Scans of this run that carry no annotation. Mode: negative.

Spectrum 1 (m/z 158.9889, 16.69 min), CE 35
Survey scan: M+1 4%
59.0135 100
60.0169 3
61.0176 5

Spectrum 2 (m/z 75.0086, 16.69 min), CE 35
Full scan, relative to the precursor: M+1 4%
53.1424 43
53.5704 45
53.6599 54
57.1514 46
61.1213 45
75.0083 100

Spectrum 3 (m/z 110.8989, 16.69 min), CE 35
70.6868 89
88.9565 91
89.5848 87
102.3932 100

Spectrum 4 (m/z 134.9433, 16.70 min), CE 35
59.0134 100
97.0691 35

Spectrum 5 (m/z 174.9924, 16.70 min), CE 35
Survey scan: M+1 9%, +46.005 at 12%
59.0135 100
70.9552 15
110.0087 19
134.9278 17

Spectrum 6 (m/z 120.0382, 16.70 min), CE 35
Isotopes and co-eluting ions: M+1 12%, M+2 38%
59.0135 100
60.0169 13

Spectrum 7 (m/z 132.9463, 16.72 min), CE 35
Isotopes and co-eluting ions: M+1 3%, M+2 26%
53.3391 15
59.0135 100
63.1697 13
69.4991 13
76.2216 14
79.0351 13
99.8300 15

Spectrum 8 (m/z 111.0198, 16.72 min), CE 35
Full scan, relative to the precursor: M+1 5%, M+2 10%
55.3002 78
71.2457 72
72.9258 72
75.6789 77
76.6602 93
77.7819 80
85.6127 82
88.0652 80
108.6599 71
111.0193 100

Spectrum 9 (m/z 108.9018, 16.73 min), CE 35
51.8534 97
57.6117 86
63.0159 90
63.8677 92
65.2770 100
74.1300 100

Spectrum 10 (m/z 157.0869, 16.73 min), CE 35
59.0135 100

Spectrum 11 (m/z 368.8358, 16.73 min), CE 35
54.8910 64
55.9676 65
59.0135 77
59.0553 61
65.9786 70
84.9331 67
132.9460 100
206.2184 69
214.8465 72
359.1251 87

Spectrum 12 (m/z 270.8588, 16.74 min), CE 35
51.5870 43
88.5788 44
99.5117 40
105.2796 50
128.7500 41
150.0121 43
166.2501 49
173.5438 100
212.6119 45
256.4787 42

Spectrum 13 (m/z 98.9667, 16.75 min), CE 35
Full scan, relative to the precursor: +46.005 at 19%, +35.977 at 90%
51.2235 26
59.2908 27
60.9927 100
71.8891 24
74.6826 26
93.1287 28

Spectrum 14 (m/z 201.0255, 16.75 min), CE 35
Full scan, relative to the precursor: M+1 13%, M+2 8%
52.0008 11
52.5161 11
55.1165 10
55.6143 9
59.0136 100
59.5268 10
59.8314 10
65.5860 10
76.3671 11
112.9273 11

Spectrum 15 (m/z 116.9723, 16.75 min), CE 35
55.9205 34
59.0133 100
73.0290 39
99.9255 48

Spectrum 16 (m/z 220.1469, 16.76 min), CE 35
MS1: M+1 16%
59.0134 25
84.0918 17
102.1375 17
103.9945 14
166.9835 27
205.1229 25
220.1466 100

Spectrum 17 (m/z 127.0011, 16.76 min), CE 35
59.0134 100
97.0349 22
107.0631 21
109.8427 24

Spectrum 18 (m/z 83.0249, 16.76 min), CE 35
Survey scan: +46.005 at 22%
51.0610 57
51.8001 48
62.0014 56
69.1906 60
75.3591 58
75.7213 56
76.7176 74
83.0247 100

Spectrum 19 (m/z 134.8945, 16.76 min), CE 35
59.0135 61
76.0018 35
134.8942 100

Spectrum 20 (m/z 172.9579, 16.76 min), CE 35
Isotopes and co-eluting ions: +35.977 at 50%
134.1580 39
146.0418 35
154.9471 100
164.1924 39

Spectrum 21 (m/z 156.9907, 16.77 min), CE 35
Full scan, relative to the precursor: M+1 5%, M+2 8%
59.0135 100

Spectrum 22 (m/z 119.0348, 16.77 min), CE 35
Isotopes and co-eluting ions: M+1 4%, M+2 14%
59.0136 100

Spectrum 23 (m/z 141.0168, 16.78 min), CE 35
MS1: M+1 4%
59.0135 100

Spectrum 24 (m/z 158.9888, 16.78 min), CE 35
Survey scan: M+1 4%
59.0135 100
60.0167 4
61.0176 6
97.9605 2

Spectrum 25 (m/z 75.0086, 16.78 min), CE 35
50.0062 24
57.6596 26
60.8674 27
67.6627 28
70.7602 28
75.0082 100

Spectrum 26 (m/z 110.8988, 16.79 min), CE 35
53.4208 88
54.3316 87
66.4105 100
79.6766 90

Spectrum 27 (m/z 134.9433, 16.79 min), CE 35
56.9131 35
59.0133 100
70.0091 34
99.9253 39
100.0682 43
122.1391 33

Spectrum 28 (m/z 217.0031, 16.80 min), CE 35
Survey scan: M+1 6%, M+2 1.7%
56.4634 5
59.0135 100
65.3403 6
80.4947 6
87.2924 5
149.4645 5
168.5100 5
174.9919 19
181.7139 7
217.0023 9

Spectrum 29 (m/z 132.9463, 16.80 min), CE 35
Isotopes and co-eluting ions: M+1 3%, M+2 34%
59.0136 100
59.0638 18
65.0143 18
74.0807 16
93.9942 16
96.0926 15

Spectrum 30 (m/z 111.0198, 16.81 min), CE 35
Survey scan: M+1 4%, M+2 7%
55.9597 43
63.9629 43
69.1029 46
111.0196 100

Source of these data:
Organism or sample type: Vibrio cholerae
Instrument: Thermo Fusion Orbitrap
Material: bacterial cells
Strain: N16961 background
Method: hilic neg
Study: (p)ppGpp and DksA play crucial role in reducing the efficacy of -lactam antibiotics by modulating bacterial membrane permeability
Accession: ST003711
